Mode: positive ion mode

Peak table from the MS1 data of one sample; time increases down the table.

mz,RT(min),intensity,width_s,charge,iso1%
355.284,14.04,7.2e1,8,1,28
245.229,14.05,4.1e1,8,-,-
186.981,14.06,2.7e1,8,-,-
142.989,14.06,2.3e1,3,-,-
141.981,14.08,4.4e1,4,-,-
550.395,14.09,2.3e1,4,-,-
895.416,14.09,2.1e1,3,-,-
839.485,14.10,3.2e1,12,-,-
225.046,14.10,2.5e1,3,-,-
261.222,14.11,8.7e1,8,-,-
339.148,14.11,4.3e1,6,-,-
195.140,14.11,2.5e1,8,-,-
374.305,14.12,9.6e1,5,-,-
610.371,14.12,4.4e1,7,-,-
417.243,14.12,4.1e1,12,-,-
225.042,14.12,2.6e1,5,-,-
179.143,14.12,2.2e1,12,-,-
332.147,14.13,4.3e1,6,-,-
235.170,14.13,3.2e1,6,-,-
109.101,14.13,2.7e1,8,-,-
375.303,14.13,2.6e1,4,-,-
435.076,14.14,2.5e1,5,-,-
243.214,14.15,3.1e1,6,-,-
182.962,14.15,2.7e1,6,-,-
541.195,14.16,2.1e1,4,-,-
112.517,14.16,3.7e1,6,-,-
309.098,14.16,2.8e1,7,-,-
766.396,14.17,2.1e1,3,-,-
385.685,14.18,6.4e1,3,-,-
806.386,14.19,6.7e1,3,-,-
273.082,14.19,6.1e1,8,-,-
867.307,14.19,4.7e1,9,-,-
708.406,14.19,4.4e1,4,-,-
1097.156,14.19,3.8e1,2,-,-
1049.606,14.19,3.5e1,4,-,-
760.388,14.19,2.6e1,3,-,-
269.083,14.20,2.9e1,4,-,-
383.189,14.20,2.2e1,6,2,51
691.399,14.22,6.0e1,5,-,-
270.093,14.22,4.6e1,4,2,29
798.526,14.22,3.9e1,5,1,48
425.284,14.22,3.9e1,9,-,-
692.413,14.22,2.1e1,7,-,-
667.378,14.23,9.9e1,6,1,43
811.528,14.23,5.7e1,7,-,-
386.192,14.23,4.2e1,8,2,44
731.479,14.23,3.9e1,6,-,-
725.412,14.23,3.3e1,4,-,-
701.362,14.23,3.0e1,5,-,-
507.172,14.23,2.3e1,4,-,-
186.983,14.23,2.2e1,3,-,-
627.340,14.24,9.3e1,7,-,-
766.381,14.24,3.6e1,7,-,-
798.542,14.24,3.6e1,9,-,-
1438.947,14.24,2.6e1,5,1,108
499.325,14.24,2.4e1,7,-,-
709.421,14.24,2.2e1,3,-,-
738.426,14.25,9.8e1,6,-,-
625.822,14.25,7.5e1,7,2,103
513.389,14.25,6.0e1,7,-,-
738.916,14.25,5.6e1,8,-,-
649.399,14.25,5.3e1,6,-,-
1450.398,14.25,4.4e1,3,2,88
386.186,14.25,4.3e1,7,-,-
869.308,14.25,4.2e1,6,-,-
141.986,14.25,4.0e1,5,-,-
661.337,14.25,3.6e1,4,-,-
1215.693,14.25,3.0e1,3,-,-
352.319,14.25,3.0e1,4,-,-
609.366,14.25,2.7e1,4,-,-
742.917,14.25,2.2e1,5,-,-
1193.728,14.26,9.6e1,8,1,56
433.243,14.26,9.0e1,8,-,-
353.267,14.26,8.8e1,6,-,-
806.395,14.26,7.6e1,6,-,-
749.424,14.26,6.7e1,9,-,-
561.331,14.26,5.6e1,5,2,75
1478.854,14.26,2.9e1,3,-,-
991.558,14.26,2.3e1,5,1,57
489.364,14.26,2.3e1,4,-,-
353.272,14.27,7.9e1,8,-,-
1478.822,14.27,2.7e1,5,-,-
868.315,14.27,2.6e1,7,-,-
1253.660,14.27,2.4e1,5,-,-
1249.650,14.27,9.9e1,8,1,63
355.282,14.27,8.7e1,7,1,31
245.228,14.27,5.0e1,7,-,-
831.300,14.27,3.7e1,7,-,-
650.414,14.27,2.6e1,5,-,-
514.403,14.27,2.4e1,4,-,-
565.399,14.28,8.6e1,4,1,40
377.260,14.28,3.2e1,5,-,-
182.969,14.28,2.9e1,9,-,-
233.156,14.28,2.7e1,6,-,-
894.446,14.28,2.2e1,5,-,-
383.258,14.29,7.8e1,5,-,-
655.402,14.29,4.7e1,6,-,-
299.204,14.29,3.5e1,7,-,-
167.107,14.29,3.3e1,6,-,-
417.248,14.29,2.9e1,6,-,-
399.245,14.29,2.5e1,6,-,-
254.084,14.29,2.4e1,3,-,-
411.207,14.29,2.3e1,4,-,-
347.242,14.29,2.3e1,4,-,-
673.424,14.30,7.1e1,6,1,51
893.459,14.30,3.6e1,3,-,-
264.241,14.30,3.2e1,5,-,-
1215.717,14.30,2.8e1,4,-,-
660.463,14.30,2.3e1,7,-,-
181.123,14.30,2.2e1,3,-,-
355.285,14.31,8.1e1,8,-,-
573.392,14.31,7.7e1,8,1,50
597.398,14.32,5.6e1,4,-,-
598.405,14.32,4.7e1,5,-,-
635.417,14.32,4.6e1,3,-,-
335.149,14.32,4.3e1,4,-,-
537.198,14.32,2.8e1,4,-,-
731.450,14.32,2.7e1,3,-,-
343.229,14.32,2.7e1,5,-,-
435.263,14.33,2.3e1,4,-,-
707.399,14.33,2.2e1,3,-,-
182.962,14.35,3.0e1,22,-,-
639.127,14.38,3.9e1,6,-,-
115.968,14.38,2.2e1,4,-,-
483.268,14.39,9.7e1,8,-,-
243.885,14.39,3.6e1,7,-,-
536.183,14.39,2.4e1,8,-,-
839.503,14.40,2.3e1,12,-,-
184.987,14.42,5.7e1,26,-,-
734.456,14.42,3.3e1,4,-,-
578.198,14.42,3.0e1,3,-,-
966.532,14.43,7.2e1,8,-,-
270.594,14.43,4.3e1,3,-,-
600.413,14.43,2.9e1,6,-,-
641.113,14.43,2.6e1,3,-,-
511.229,14.43,5.1e1,6,-,-
633.407,14.44,2.6e1,7,-,-
291.607,14.44,2.5e1,9,-,-
417.241,14.44,2.2e1,5,-,-
186.980,14.45,3.0e1,10,-,-
352.321,14.45,2.4e1,5,-,-
607.180,14.45,2.4e1,6,-,-
182.966,14.45,2.1e1,4,-,-
290.606,14.48,5.3e1,6,-,-
503.217,14.48,2.9e1,8,-,-
685.114,14.49,3.3e1,5,-,-
223.989,14.49,3.0e1,6,-,-
243.887,14.50,3.6e1,9,-,-
271.593,14.51,2.7e1,16,-,-
272.089,14.51,2.3e1,3,-,-
512.727,14.52,2.7e1,9,-,-
312.261,14.53,8.8e1,24,-,-
270.595,14.53,5.1e1,3,-,-
484.265,14.53,2.8e1,4,-,-
503.719,14.53,2.1e1,3,-,-
705.464,14.54,2.3e1,3,-,-
528.329,14.55,3.7e1,7,-,-
493.212,14.55,2.5e1,13,-,-
1123.387,14.55,2.2e1,4,-,-
537.187,14.56,3.8e1,16,-,-
536.183,14.56,3.3e1,11,-,-
468.271,14.56,2.7e1,10,-,-
514.308,14.56,2.1e1,6,-,-
513.227,14.58,2.9e1,11,-,-
269.094,14.58,2.4e1,5,-,-
607.177,14.58,2.4e1,6,-,-
271.093,14.59,9.1e1,28,1,23
543.187,14.59,5.0e1,12,-,-
685.112,14.59,3.6e1,4,-,-
450.260,14.59,3.2e1,6,-,-
1026.478,14.59,2.2e1,4,-,-
991.540,14.59,2.2e1,5,-,-
290.609,14.60,6.7e1,22,2,25
502.220,14.60,6.1e1,13,2,53
947.521,14.60,6.1e1,17,-,-
485.286,14.60,4.7e1,5,-,-
503.223,14.60,4.4e1,18,-,-
112.517,14.60,3.2e1,25,-,-
1505.738,14.60,2.9e1,9,-,-
540.680,14.60,2.7e1,7,-,-
687.110,14.60,2.3e1,5,-,-
512.224,14.60,5.2e1,6,-,-
578.193,14.60,4.1e1,13,-,-
391.225,14.60,2.8e1,11,-,-
511.225,14.61,6.8e1,16,-,-
949.524,14.61,2.9e1,5,-,-
352.317,14.62,2.5e1,7,-,-
145.955,14.62,2.3e1,11,-,-
1504.737,14.62,2.1e1,6,-,-
512.232,14.63,4.9e1,13,2,56
433.231,14.63,4.8e1,12,-,-
527.236,14.63,4.5e1,10,-,-
1009.488,14.63,3.4e1,9,-,-
141.986,14.63,3.3e1,21,-,-
617.404,14.63,2.9e1,3,-,-
989.529,14.64,9.5e1,26,1,44
1024.460,14.64,4.4e1,13,1,96
511.725,14.64,3.1e1,8,-,-
724.379,14.65,3.0e1,5,-,-
639.121,14.65,4.9e1,8,-,-
